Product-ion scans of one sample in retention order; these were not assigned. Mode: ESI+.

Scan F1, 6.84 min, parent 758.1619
strong (>30%): 184.0738
weak (<5%): 125.0001 739.6086

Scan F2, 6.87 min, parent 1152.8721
strong (>30%): 760.5822 761.5840 784.5808
medium (5-30%): 184.0735 762.5900 782.5693 783.5662 785.5906 1152.8562
weak (<5%): 783.6083

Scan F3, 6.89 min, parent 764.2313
strong (>30%): 184.0737 185.0766
medium (5-30%): 186.0780 760.5781
weak (<5%): 86.0968 124.9999 187.0827

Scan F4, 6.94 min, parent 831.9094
strong (>30%): 184.0734 810.6011 811.6037
medium (5-30%): 812.6055
weak (<5%): 185.0753

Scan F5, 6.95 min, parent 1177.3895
strong (>30%): 760.5851 810.6033 834.6029
medium (5-30%): 184.0730 758.5660 761.5825 782.5692 783.5696 811.6096 1177.3795

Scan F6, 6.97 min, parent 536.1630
strong (>30%): 281.0518 503.1076 536.1659
medium (5-30%): 147.0656 221.0855 299.0622 326.9662 341.0179 415.0362 519.1393

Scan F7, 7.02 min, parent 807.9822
strong (>30%): 184.0736 786.6005 787.6044
medium (5-30%): 788.6051
weak (<5%): 185.0768

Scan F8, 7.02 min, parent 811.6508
strong (>30%): 184.0734 185.0761
medium (5-30%): 125.0002 809.0042
weak (<5%): 86.0978 524.3698 525.3729

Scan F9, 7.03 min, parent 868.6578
strong (>30%): 810.6007
medium (5-30%): 184.0734 868.6567

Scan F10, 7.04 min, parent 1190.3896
strong (>30%): 786.6008 808.5828 1190.3807
medium (5-30%): 184.0730 760.5872 787.6111 810.5933 834.6170
weak (<5%): 809.5727 811.5963

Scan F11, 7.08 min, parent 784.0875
strong (>30%): 184.0737
medium (5-30%): 762.5919
weak (<5%): 125.0002 185.0769 760.5848 761.5881 763.5963

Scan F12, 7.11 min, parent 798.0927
strong (>30%): 184.0735 786.5989 787.6039
medium (5-30%): 185.0764 625.5140 626.5210 749.5107 750.5140 788.6074 798.0918

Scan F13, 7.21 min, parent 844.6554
strong (>30%): 786.6021
medium (5-30%): 184.0740 844.6525

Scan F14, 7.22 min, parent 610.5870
strong (>30%): 610.5873
medium (5-30%): 59.0629 575.4936
weak (<5%): 264.2677 311.2569 312.2601 337.2714 338.2761 339.2833 534.5297

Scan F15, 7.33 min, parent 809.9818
strong (>30%): 184.0737
medium (5-30%): 626.5181 750.5156
weak (<5%): 185.0775 786.6003 787.6029 788.5992 791.6439

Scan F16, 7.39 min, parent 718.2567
strong (>30%): 184.0721
medium (5-30%): 558.5532 576.5604
weak (<5%): 577.5745 611.2521

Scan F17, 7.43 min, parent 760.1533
strong (>30%): 184.0737
weak (<5%): 125.0000 741.6259

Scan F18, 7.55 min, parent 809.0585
strong (>30%): 184.0738 788.6161 790.6547
medium (5-30%): 262.2546 264.2691 610.5912 625.5757 628.6029 749.5651 789.6206

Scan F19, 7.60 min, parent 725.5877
strong (>30%): 725.5857
medium (5-30%): 59.0625
weak (<5%): 184.0743 412.3530 542.4883 564.4725 584.5062 666.4866 666.5193 667.5162

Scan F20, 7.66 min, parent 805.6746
strong (>30%): 805.6776
medium (5-30%): 184.0738 747.6079
weak (<5%): 185.0778 664.5854 773.6577 788.6166 789.6107 796.6314 799.6647

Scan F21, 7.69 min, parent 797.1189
strong (>30%): 184.0739 788.6134
medium (5-30%): 613.5709 616.6012 737.5647 762.5900 778.6585 786.6002 789.6182
weak (<5%): 784.5840

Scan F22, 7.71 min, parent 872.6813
strong (>30%): 814.6324
medium (5-30%): 184.0737

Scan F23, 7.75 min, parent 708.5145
strong (>30%): 607.3893 663.4515 708.5114
medium (5-30%): 495.2679 551.3264 667.2450
weak (<5%): 439.2102 651.2178

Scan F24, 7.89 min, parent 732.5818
strong (>30%): 184.0743 591.5706
medium (5-30%): 339.2936 340.2913

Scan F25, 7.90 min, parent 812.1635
strong (>30%): 184.0726 787.6695 788.6706 809.6534 810.6599
medium (5-30%): 626.5883 750.5737 751.5735 793.6786 812.1600

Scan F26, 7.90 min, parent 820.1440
strong (>30%): 820.1550
medium (5-30%): 184.0716 761.6011 790.6152
weak (<5%): 612.6047 631.6163 760.6159 762.5942 762.6130 787.6590

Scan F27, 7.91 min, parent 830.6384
strong (>30%): 772.6233
medium (5-30%): 184.0731 385.2751 446.3422
weak (<5%): 647.5084 770.5930 776.5970 809.6321 822.6415 825.6315

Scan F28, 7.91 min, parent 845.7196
strong (>30%): 787.6682
medium (5-30%): 184.0730 845.7170
weak (<5%): 787.5952

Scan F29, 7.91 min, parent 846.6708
strong (>30%): 788.6650
medium (5-30%): 184.0728 787.6704 846.6639

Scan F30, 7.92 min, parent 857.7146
strong (>30%): 799.6679
medium (5-30%): 184.0736 857.7175

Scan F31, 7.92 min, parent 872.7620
strong (>30%): 814.6857
medium (5-30%): 184.0729 813.6843
weak (<5%): 814.6046

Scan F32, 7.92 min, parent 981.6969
strong (>30%): 787.6678
medium (5-30%): 184.0723 981.6967

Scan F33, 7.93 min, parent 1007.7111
strong (>30%): 813.6832
medium (5-30%): 184.0728 1007.7123

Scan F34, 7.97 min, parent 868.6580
strong (>30%): 810.5978 868.6609
medium (5-30%): 184.0733
weak (<5%): 792.6656

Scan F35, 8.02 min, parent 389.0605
strong (>30%): 195.0363
medium (5-30%): 116.9680 371.0541 389.0662
weak (<5%): 134.9780

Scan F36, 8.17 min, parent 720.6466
strong (>30%): 579.5312 720.6439
medium (5-30%): 100.1117 184.0728 603.5972
weak (<5%): 59.0635 83.0880 321.2046 660.4780 660.5046

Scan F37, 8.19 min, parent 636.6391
strong (>30%): 636.6391
medium (5-30%): 59.0630 264.2723 337.2778 339.2872 601.5184 618.6072
weak (<5%): 282.2737 601.5418 619.5253

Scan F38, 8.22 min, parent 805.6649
strong (>30%): 184.0733 185.0752 186.0779 787.6655
medium (5-30%): 59.0620 187.0824 643.5295 746.4816 764.5691 801.6793

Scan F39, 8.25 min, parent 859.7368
strong (>30%): 801.6827
medium (5-30%): 184.0734 859.7340

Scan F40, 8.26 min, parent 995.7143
strong (>30%): 801.6812
medium (5-30%): 184.0729 995.7103

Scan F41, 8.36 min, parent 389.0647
strong (>30%): 195.0367
medium (5-30%): 116.9683 371.0557 389.0653
weak (<5%): 134.9785

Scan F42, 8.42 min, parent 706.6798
strong (>30%): 706.6777
medium (5-30%): 59.0620 184.0737 512.4484
weak (<5%): 629.5405 630.6088 643.6222 647.5450 671.6373 688.6600

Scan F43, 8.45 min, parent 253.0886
strong (>30%): 59.0631 116.9681 195.0362
medium (5-30%): 134.9784 253.0889
weak (<5%): 88.9402 152.9890

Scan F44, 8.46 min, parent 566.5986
strong (>30%): 550.6342 566.5921
medium (5-30%): 59.0620 196.0328 371.0543 372.0567
weak (<5%): 195.0361 549.5586

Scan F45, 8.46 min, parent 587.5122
strong (>30%): 59.0638 587.5091
medium (5-30%): 195.0410 552.5287

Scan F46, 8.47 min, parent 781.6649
strong (>30%): 781.6637
medium (5-30%): 59.0625 184.0712 722.4821
weak (<5%): 510.4206 722.4490 722.5268 746.6183 746.6447 764.6306

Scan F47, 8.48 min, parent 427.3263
strong (>30%): 427.3283
medium (5-30%): 162.9442 418.3228
weak (<5%): 232.9922 264.2687 295.2063 324.9073

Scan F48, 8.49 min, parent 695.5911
strong (>30%): 695.5835
medium (5-30%): 59.0630 580.5365 580.5459 632.6197 654.3123
weak (<5%): 264.2710 383.3238

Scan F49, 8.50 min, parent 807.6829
strong (>30%): 807.6800
medium (5-30%): 59.0623 184.0738
weak (<5%): 185.0738 624.5012 624.5558 645.5343 748.4915 748.5643 790.6982

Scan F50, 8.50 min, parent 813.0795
strong (>30%): 184.0730 264.2686 632.6325 794.6833
medium (5-30%): 602.6273 614.6218 616.6378 650.6449 788.6300 794.6242

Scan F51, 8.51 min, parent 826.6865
strong (>30%): 184.0729 815.7002
medium (5-30%): 467.3686 493.3930 654.6093 778.6084 816.7115
weak (<5%): 791.6911 808.6876 814.6851

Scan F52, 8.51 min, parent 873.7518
strong (>30%): 815.7017
medium (5-30%): 184.0734 873.7521

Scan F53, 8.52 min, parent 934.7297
strong (>30%): 876.6843
medium (5-30%): 184.0715 934.7272
weak (<5%): 836.6642

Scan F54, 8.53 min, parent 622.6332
strong (>30%): 264.2693 604.6031
medium (5-30%): 282.2794 586.5917
weak (<5%): 236.2376 250.2537 252.2689 574.5918

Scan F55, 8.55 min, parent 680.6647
strong (>30%): 680.6642
medium (5-30%): 59.0632 383.3152 663.4533
weak (<5%): 381.3008 407.3149 551.3255 575.5026 604.6042 607.3873

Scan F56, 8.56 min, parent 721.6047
strong (>30%): 721.6064
medium (5-30%): 59.0625 604.5993 622.6156
weak (<5%): 236.2365 264.2692 370.3528 580.5271 580.5520 586.5843

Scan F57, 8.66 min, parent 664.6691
strong (>30%): 664.6696
medium (5-30%): 59.0627 646.6399
weak (<5%): 278.2862 279.2878 280.2970 552.3289 606.6205 646.5870 647.5513

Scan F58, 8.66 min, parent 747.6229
strong (>30%): 630.6177 747.6203
medium (5-30%): 59.0624 262.2508 612.6152 648.6049 648.6286
weak (<5%): 184.0746 347.1774 648.6475

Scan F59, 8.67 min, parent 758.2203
strong (>30%): 758.2184
medium (5-30%): 184.0732 281.0510 355.0701 429.0857 503.1043
weak (<5%): 221.0817 299.0598 341.0170 415.0344

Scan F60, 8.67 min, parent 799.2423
strong (>30%): 411.0491 799.2454
medium (5-30%): 59.0631 184.0751 217.0186 587.0504 605.0848 781.6231 782.5710
weak (<5%): 393.0324

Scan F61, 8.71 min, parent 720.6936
strong (>30%): 720.6978
medium (5-30%): 59.0620 579.5377
weak (<5%): 184.0767 278.3000 579.5088 644.6323

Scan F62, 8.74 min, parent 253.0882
strong (>30%): 59.0631 116.9681 195.0358
medium (5-30%): 253.0883
weak (<5%): 114.9534 134.9787 152.9886

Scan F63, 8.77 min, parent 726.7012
strong (>30%): 59.0651 371.3743 495.4361 543.5085 667.4954 708.6885 709.3644 709.5128
medium (5-30%): 369.3671 691.6312

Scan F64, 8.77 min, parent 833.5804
strong (>30%): 195.0347 833.5879
medium (5-30%): 116.9688 184.0728 534.4210 650.5057 650.5453 774.5947
weak (<5%): 548.4862 816.6899

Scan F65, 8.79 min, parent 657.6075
strong (>30%): 439.3781 440.3819
medium (5-30%): 383.3182 384.3201 411.3468 412.3523 467.4030 468.4104 496.4438 524.4772

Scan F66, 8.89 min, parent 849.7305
strong (>30%): 849.7268
weak (<5%): 59.0627 383.2784 576.4305 666.6110 724.3478 784.4567 790.4984 832.6985 847.0204

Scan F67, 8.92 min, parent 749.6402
strong (>30%): 749.6418
medium (5-30%): 59.0630 632.6350 650.6440
weak (<5%): 264.2666 433.3574 602.6245 614.6210 614.6454 648.5880

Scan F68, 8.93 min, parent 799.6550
strong (>30%): 799.6589
medium (5-30%): 184.0731 411.0483
weak (<5%): 59.0634 217.0192 412.0552 695.6193 781.6683

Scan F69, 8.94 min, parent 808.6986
strong (>30%): 184.0736 748.6120 808.6999
medium (5-30%): 495.4407 509.4180 535.4368 563.4657 591.4951 749.5140 791.6699

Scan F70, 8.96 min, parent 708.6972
strong (>30%): 708.6932
medium (5-30%): 59.0630 411.3460 435.3459 575.5010
weak (<5%): 409.3333 463.3763 491.4082 519.4406 632.6340

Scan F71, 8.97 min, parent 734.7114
strong (>30%): 437.3655 463.3778 491.4103 517.4218 545.4538 573.4830 734.7084
medium (5-30%): 184.0701 547.4915 717.5825

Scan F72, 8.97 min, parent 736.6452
strong (>30%): 736.6436
medium (5-30%): 439.3654 449.2988 518.4385 546.4692 701.5553 719.5139 719.5924 719.6208
weak (<5%): 683.5837

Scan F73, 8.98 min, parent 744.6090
strong (>30%): 521.4544 744.6090
medium (5-30%): 184.0732 473.3682 499.3817
weak (<5%): 161.1346 471.3367 527.4080 603.5378 727.5601

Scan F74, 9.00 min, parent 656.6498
strong (>30%): 656.6450
medium (5-30%): 383.3181 439.3804
weak (<5%): 369.2836 411.3418 467.4200 551.4927 551.5146 621.4078 639.4474

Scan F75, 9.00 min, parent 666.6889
strong (>30%): 666.6837
medium (5-30%): 59.0626 311.2946 648.6475
weak (<5%): 298.3065 369.3553 607.5416 607.5683 648.6791 649.2814

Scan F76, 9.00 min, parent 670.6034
strong (>30%): 670.5953
medium (5-30%): 369.3534 383.3112 397.3341 411.3430 425.3626 453.3965 509.4582 537.4828 635.5894

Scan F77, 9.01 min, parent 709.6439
strong (>30%): 59.0629 411.3456 412.3507 435.3442 436.3455 576.5026
medium (5-30%): 410.3328 522.4587 550.4891 575.4949

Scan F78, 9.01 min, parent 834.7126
strong (>30%): 834.7084
medium (5-30%): 184.0728 521.4533 535.4369 537.4465 547.4684 561.4474 589.4812 617.5155 817.6920

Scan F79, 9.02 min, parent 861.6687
strong (>30%): 547.4695 548.4761 562.4559 563.4638 564.4694 574.4888 590.4838 616.5008 844.7068 861.6696

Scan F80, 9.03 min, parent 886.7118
strong (>30%): 195.0363 589.4808 599.4996 851.7079
medium (5-30%): 237.0820 575.5027 587.4615 591.4873 828.7004 869.7104

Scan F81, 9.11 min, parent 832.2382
strong (>30%): 832.2444
medium (5-30%): 281.0527 355.0695
weak (<5%): 184.0721 341.0184 415.0449 429.0794 489.0582 577.1248 600.4906

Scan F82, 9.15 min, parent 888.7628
strong (>30%): 853.7272 888.7550
medium (5-30%): 571.4678 573.4866 575.4995 590.4834 591.4915 597.4875 871.7306
weak (<5%): 601.5161

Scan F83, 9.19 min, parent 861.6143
strong (>30%): 195.0359 844.7162 861.6174
medium (5-30%): 562.4570 564.4722 574.4915 576.5024 588.4702 590.4834 602.5237

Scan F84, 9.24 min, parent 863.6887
strong (>30%): 563.4682 564.4716 565.4842 566.4854 575.5063 576.5082 589.4789 590.4827 592.4980 618.5237

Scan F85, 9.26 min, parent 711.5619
strong (>30%): 411.3481 412.3528 437.3623 438.3673 466.3979 494.4291 522.4621 550.4939 578.5227 640.6281

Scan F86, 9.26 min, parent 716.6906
strong (>30%): 716.6941
medium (5-30%): 59.0629

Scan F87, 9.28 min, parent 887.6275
strong (>30%): 195.0352 590.4859 614.4882 870.7247 887.6364
medium (5-30%): 576.5100 588.4706 589.4831 602.5153 613.4813

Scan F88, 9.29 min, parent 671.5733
strong (>30%): 369.3510 671.5763
medium (5-30%): 243.2108 636.6080
weak (<5%): 161.1332 175.1520 229.1979 257.2269 303.2253 636.5804

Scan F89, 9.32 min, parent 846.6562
strong (>30%): 501.3944 623.5045 788.6143 829.7218
medium (5-30%): 161.1321 184.0737 551.5040 573.3909 573.4846 829.6429

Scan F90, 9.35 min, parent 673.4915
strong (>30%): 638.6169
medium (5-30%): 358.3433 371.3541 548.0342 560.0797 639.6182 641.6237
weak (<5%): 369.3297 640.6198 673.4884

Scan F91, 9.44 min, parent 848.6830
strong (>30%): 848.6736
medium (5-30%): 527.4148 625.5192
weak (<5%): 161.1342 529.4282 575.4170 790.5960 813.6529 830.7363 831.6321

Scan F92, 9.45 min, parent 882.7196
strong (>30%): 882.7258
medium (5-30%): 571.4738 573.4850 575.5045 865.6782
weak (<5%): 184.0735 599.4955 623.5028 625.5255 865.7030

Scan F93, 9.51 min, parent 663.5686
strong (>30%): 295.2267 369.3529 663.5629
medium (5-30%): 147.1190 277.2166 439.1967 495.2668 551.3199 607.3990 645.6719

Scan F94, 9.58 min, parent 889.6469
strong (>30%): 195.0357 576.5035 578.5179 616.4964 872.7393
medium (5-30%): 575.5009 577.5143 589.4824 590.4863 615.4979

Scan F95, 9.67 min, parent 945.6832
strong (>30%): 945.6902
weak (<5%): 195.0367 237.0817 615.5193 617.4457 631.5695 769.6257 910.7908 910.8281 928.8442

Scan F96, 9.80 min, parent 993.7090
strong (>30%): 195.0360 993.7157
medium (5-30%): 116.9674 647.5054 648.5057 976.7479
weak (<5%): 674.5190 696.5012

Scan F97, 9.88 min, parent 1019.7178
strong (>30%): 195.0357 1019.7216
medium (5-30%): 116.9672 698.5171
weak (<5%): 673.5402 674.5161 697.5260 959.5857

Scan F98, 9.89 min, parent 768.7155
strong (>30%): 467.4083 468.4127 469.4150 494.4278 495.4316 522.4597 523.4646 550.4906 551.4955 579.5231

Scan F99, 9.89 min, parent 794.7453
strong (>30%): 494.4295 495.4356 496.4438 497.4463 520.4434 521.4477 548.4743 549.4783 576.5046 577.5094

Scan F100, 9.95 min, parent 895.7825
strong (>30%): 597.4869 598.4905 599.5030 600.5060 878.7297
medium (5-30%): 573.4872 574.4904 595.4702 596.4739 602.5213

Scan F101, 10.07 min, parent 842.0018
strong (>30%): 184.0762 535.4722 544.5377 553.5061 554.5074 561.4813 783.5712 824.7837
medium (5-30%): 509.4596 533.4615

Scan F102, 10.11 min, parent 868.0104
strong (>30%): 535.4698 535.5010 551.5101 561.4946 564.8146 573.4832 575.5045 579.5357 580.5304
medium (5-30%): 578.5128

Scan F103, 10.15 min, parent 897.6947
strong (>30%): 597.4882 598.4916 599.5031 600.5063 601.5187 602.5222 880.7460
medium (5-30%): 575.5034 576.5065 624.5071

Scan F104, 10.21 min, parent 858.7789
strong (>30%): 559.4725 561.4880 563.5031 573.4861 585.4861 599.5027 601.5190 841.7260
medium (5-30%): 537.4869 587.5032

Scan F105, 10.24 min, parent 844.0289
strong (>30%): 184.0747 509.4703 537.4717 544.5583 546.5543 572.4746 572.5673 578.5265 785.6362 826.7712

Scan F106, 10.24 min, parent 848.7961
strong (>30%): 548.4763 549.4824 550.4912 551.4952 574.4916 575.4960 576.5068 577.5103 602.5224 603.5258

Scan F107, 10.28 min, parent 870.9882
strong (>30%): 549.4872 551.5013 573.4821 575.5014 597.4853 599.5004 853.7242
medium (5-30%): 571.4692 577.5160 603.5304

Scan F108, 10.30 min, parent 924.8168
strong (>30%): 577.5146 578.5212 579.5244 603.5260 624.5020 625.5126 627.5300 651.5231 907.7658
medium (5-30%): 601.5156

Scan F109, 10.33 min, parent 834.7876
strong (>30%): 535.4722 537.4883 561.4885 563.5032 575.5037
medium (5-30%): 547.4721 549.4875 577.5190 589.5192
weak (<5%): 817.7288

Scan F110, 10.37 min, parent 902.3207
strong (>30%): 579.5251 597.8602 613.8916 902.3221
medium (5-30%): 580.5286 601.5126 602.5162 603.5248 604.5288 884.7644

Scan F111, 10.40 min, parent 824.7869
strong (>30%): 524.4767 525.4792 550.4911 551.4956 578.5212 579.5264
medium (5-30%): 523.4700 549.4872 552.5055 553.5101

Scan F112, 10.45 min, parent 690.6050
strong (>30%): 369.3521 370.3556 371.3589 690.6105
weak (<5%): 147.1169 161.1315 162.1369 244.2159 673.5817

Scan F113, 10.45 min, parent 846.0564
strong (>30%): 546.5598 548.4863
medium (5-30%): 252.2712 370.3577 547.4617 549.4879 787.5987 828.7326 828.7956 828.8376

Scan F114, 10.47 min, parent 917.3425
strong (>30%): 612.8845 613.8920 917.3438
medium (5-30%): 611.8793 614.8934

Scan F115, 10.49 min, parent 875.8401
strong (>30%): 575.5018 576.5048 577.5165 578.5197 601.5172 602.5207 858.7616
medium (5-30%): 263.2376 603.5366 604.5361

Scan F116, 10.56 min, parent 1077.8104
strong (>30%): 195.0358 1077.7999
weak (<5%): 116.9685

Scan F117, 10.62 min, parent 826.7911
strong (>30%): 552.5064 553.5089
medium (5-30%): 369.3513 523.4722 524.4756 525.4785 551.5032 580.5358 581.5403
weak (<5%): 579.5291

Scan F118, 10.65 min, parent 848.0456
strong (>30%): 547.4700 549.4807 549.4983 550.4868 551.4885 574.4845 575.5010 576.4966 577.5192 602.5209

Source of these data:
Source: Homo sapiens
Time: 3 months
Clinical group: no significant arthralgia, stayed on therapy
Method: positive mode
Treatment: aromatase inhibitor therapy
Material: serum
Data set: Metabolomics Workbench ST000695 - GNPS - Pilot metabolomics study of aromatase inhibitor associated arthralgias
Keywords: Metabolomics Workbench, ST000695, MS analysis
